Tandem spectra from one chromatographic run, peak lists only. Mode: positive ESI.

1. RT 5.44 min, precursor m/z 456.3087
81.0346  33
98.0649  40
123.0877  52
140.0406  31
145.0741  29
151.0502  42
168.0450  114
196.1499  91
208.1501  81
264.2197  67
327.1786  35
332.2837  472
333.2876  78
454.2868  1000

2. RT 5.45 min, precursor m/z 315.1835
93.0373  642
95.0532  501
105.0393  811
107.0554  896
119.0564  1000
121.0725  683
131.0578  520
133.0738  708
135.0546  533
147.0552  495
161.0726  511
163.0523  958
171.0941  502
177.0687  575

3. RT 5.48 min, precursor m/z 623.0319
290.9133  41
331.9437  83
351.9495  63
393.9625  161
413.9692  105
415.9657  91
455.9820  149
457.9766  50
475.9896  149
477.9837  309
540.0036  810
541.0053  88
558.0157  265
623.0314  1000

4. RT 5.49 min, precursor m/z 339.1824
83.0495  28
97.0687  28
109.0711  27
121.0715  27
133.0743  26
147.0924  29
157.0768  31
179.0654  27
237.2032  56
294.2655  1000
295.2665  183
296.2744  23
337.1675  42
339.1825  388

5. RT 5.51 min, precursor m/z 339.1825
91.0205  48
93.0385  49
95.0533  53
105.0399  57
119.0582  60
121.0713  54
133.0754  59
145.0735  51
237.2037  102
294.2654  1000
295.2666  144
296.2783  79
337.1687  87
339.1812  548

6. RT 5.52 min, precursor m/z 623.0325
325.2012  53
331.9425  98
351.9500  66
393.9637  164
413.9688  93
415.9657  106
455.9823  149
457.9776  61
475.9889  187
477.9850  321
540.0037  824
541.0052  97
558.0153  252
623.0313  1000

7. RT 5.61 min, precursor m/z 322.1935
105.0392  43
107.0550  40
119.0564  48
121.0731  38
145.0759  48
154.0398  44
159.0924  48
161.0486  44
163.0458  42
171.0702  302
180.0766  793
189.0824  1000
198.0879  73
322.1938  204

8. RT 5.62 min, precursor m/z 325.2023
79.0191  62
81.0360  59
93.0382  63
105.0393  64
119.0566  80
121.0728  69
128.9937  63
145.0743  72
159.0917  61
163.0470  67
171.0706  148
180.0753  244
189.0825  302
325.2024  1000

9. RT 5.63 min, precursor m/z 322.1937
81.0351  66
105.0395  60
107.0551  66
121.0730  65
133.0739  54
145.0742  55
159.0914  65
161.0481  52
171.0705  286
180.0762  776
189.0824  1000
190.0838  62
198.0889  65
322.1935  204

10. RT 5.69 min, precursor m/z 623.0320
289.9297  46
331.9433  84
351.9497  75
393.9625  159
413.9705  98
415.9656  101
455.9825  135
457.9812  44
475.9886  168
477.9846  295
540.0043  788
541.0051  79
558.0151  278
623.0319  1000

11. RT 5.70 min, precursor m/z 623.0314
289.9302  63
325.2030  62
331.9438  100
351.9507  71
393.9624  163
413.9693  105
415.9661  108
455.9831  154
475.9887  168
477.9853  316
540.0037  829
541.0074  97
558.0153  266
623.0320  1000

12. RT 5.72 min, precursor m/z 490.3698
81.0349  50
104.0766  793
119.0580  46
131.0592  53
132.0742  176
135.0925  68
164.1206  50
239.2173  103
313.2598  149
359.1789  64
432.2494  195
473.3405  52
488.2717  105
490.3700  1000

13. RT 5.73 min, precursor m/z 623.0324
154.9854  60
289.9306  56
331.9428  93
351.9505  66
393.9625  189
413.9702  115
415.9663  131
455.9822  157
475.9896  177
477.9848  327
540.0042  881
541.0074  80
558.0150  299
623.0318  1000

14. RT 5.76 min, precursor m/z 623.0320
154.9858  162
252.9712  127
331.9429  91
351.9505  88
393.9640  195
413.9703  125
415.9653  140
455.9820  147
475.9881  181
477.9854  309
540.0041  878
541.0056  108
558.0142  262
623.0317  1000

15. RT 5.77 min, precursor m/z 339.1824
79.0181  107
97.9352  108
119.0551  107
135.0551  111
143.0556  181
147.0549  152
159.0943  146
171.0995  127
175.0880  108
187.0058  112
249.0829  191
275.1176  129
337.1655  199
339.1816  1000

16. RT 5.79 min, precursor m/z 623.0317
154.9861  101
252.9716  84
331.9436  109
351.9500  69
393.9630  204
413.9704  116
415.9662  117
455.9814  172
475.9901  191
477.9853  348
540.0038  844
541.0074  92
558.0157  265
623.0321  1000

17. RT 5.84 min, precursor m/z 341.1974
105.0403  82
107.0563  114
119.0565  105
121.0725  117
133.0739  130
145.0714  72
149.0709  95
157.0776  89
163.0892  74
169.0795  79
175.0914  75
183.0976  75
339.1833  132
341.1966  1000

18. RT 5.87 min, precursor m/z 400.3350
84.9945  1000
93.0353  58
95.0529  62
107.0555  52
144.0757  223
145.0769  48
157.0778  79
159.0930  48
239.2213  80
341.2574  109
342.2617  59
365.3126  50
383.3202  98
400.3348  794

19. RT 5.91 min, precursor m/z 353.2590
93.0369  233
105.0384  254
107.0538  222
109.0356  180
121.0714  182
131.0579  179
139.0849  194
161.0733  176
165.1049  1000
209.1718  445
279.1859  290
289.2376  465
317.2347  325
335.2457  523

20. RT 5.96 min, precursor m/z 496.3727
86.0630  78
98.9489  62
104.0758  1000
105.0800  82
107.0569  53
124.9718  296
127.0503  68
184.0517  521
185.0541  64
402.2951  94
434.2574  56
438.3004  59
465.3326  52
496.3717  431

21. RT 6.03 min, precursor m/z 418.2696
109.0224  11
136.0470  24
150.0644  67
171.0093  20
204.1165  23
218.1330  239
219.1373  56
286.1988  33
354.2674  427
355.2696  91
356.2736  13
359.1864  10
403.2434  26
418.2676  1000

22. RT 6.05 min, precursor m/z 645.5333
262.2369  281
264.2538  810
280.2474  270
325.2016  142
327.2190  322
333.1556  239
339.1852  169
341.2002  378
500.4780  337
502.4942  1000
503.4963  418
518.4879  234
520.5067  875
521.5054  295

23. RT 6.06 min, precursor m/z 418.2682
109.0220  14
136.0474  17
150.0641  89
155.9842  18
171.0099  19
198.0361  14
212.0501  16
218.1327  237
219.1407  41
286.1998  38
354.2678  478
355.2708  127
403.2457  26
418.2678  1000

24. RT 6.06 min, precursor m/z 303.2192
93.0373  716
95.0530  717
105.0394  807
107.0552  904
119.0565  719
121.0722  864
131.0581  735
133.0737  880
145.0749  872
147.0909  709
149.0719  582
159.0923  833
171.0926  501
175.0891  1000

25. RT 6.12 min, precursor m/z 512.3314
75.0082  212
88.0069  369
98.9523  1000
106.0193  296
154.9856  537
172.9976  338
306.3046  386
324.3145  699
327.3142  353
338.2950  274
402.2512  154
425.2953  268
453.2622  182
478.3253  576

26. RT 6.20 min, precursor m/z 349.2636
95.0539  22
109.0346  47
123.0525  128
179.1208  1000
180.1241  106
193.1382  27
293.1981  45
349.2637  218

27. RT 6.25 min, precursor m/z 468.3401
75.0082  97
98.9531  325
142.0007  124
154.9852  179
172.9990  144
294.3024  1000
295.3069  224
312.3145  193
327.3142  114
392.2843  57
407.1612  76
425.2962  154
448.3136  61
466.3200  65

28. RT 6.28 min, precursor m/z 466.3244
98.9525  27
154.9853  46
294.3024  1000
295.3059  254
296.3109  24
312.3138  251
313.3181  73
392.2841  69
448.3137  63
466.3239  98

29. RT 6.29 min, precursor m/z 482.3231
136.0468  61
336.3173  59
337.3186  129
354.3262  191
355.3309  403
356.3348  80
358.2981  334
359.3021  103
418.3221  249
419.3257  109
422.2996  1000
423.3035  216
424.2998  72
482.3226  550

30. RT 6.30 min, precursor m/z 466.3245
84.0468  24
98.9530  24
154.9860  59
294.3028  1000
295.3056  253
296.3095  25
312.3142  249
313.3180  63
392.2849  66
448.3127  61
463.2370  106
464.2306  231
466.3244  89

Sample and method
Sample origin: Sarcophyton trocheliophorum
Acquired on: maXis
Study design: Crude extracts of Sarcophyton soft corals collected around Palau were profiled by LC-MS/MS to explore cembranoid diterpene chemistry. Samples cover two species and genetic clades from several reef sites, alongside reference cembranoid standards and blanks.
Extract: dichloromethane-methanol (1:1)
Latitude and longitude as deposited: 7.27 N, 134.53 E
Setting: Short Drop-Off
Material: soft coral crude extract
Method: C18 reverse phase, ESI positive, maXis
Dataset: Sarcophyton coral samples from Palau
Keywords: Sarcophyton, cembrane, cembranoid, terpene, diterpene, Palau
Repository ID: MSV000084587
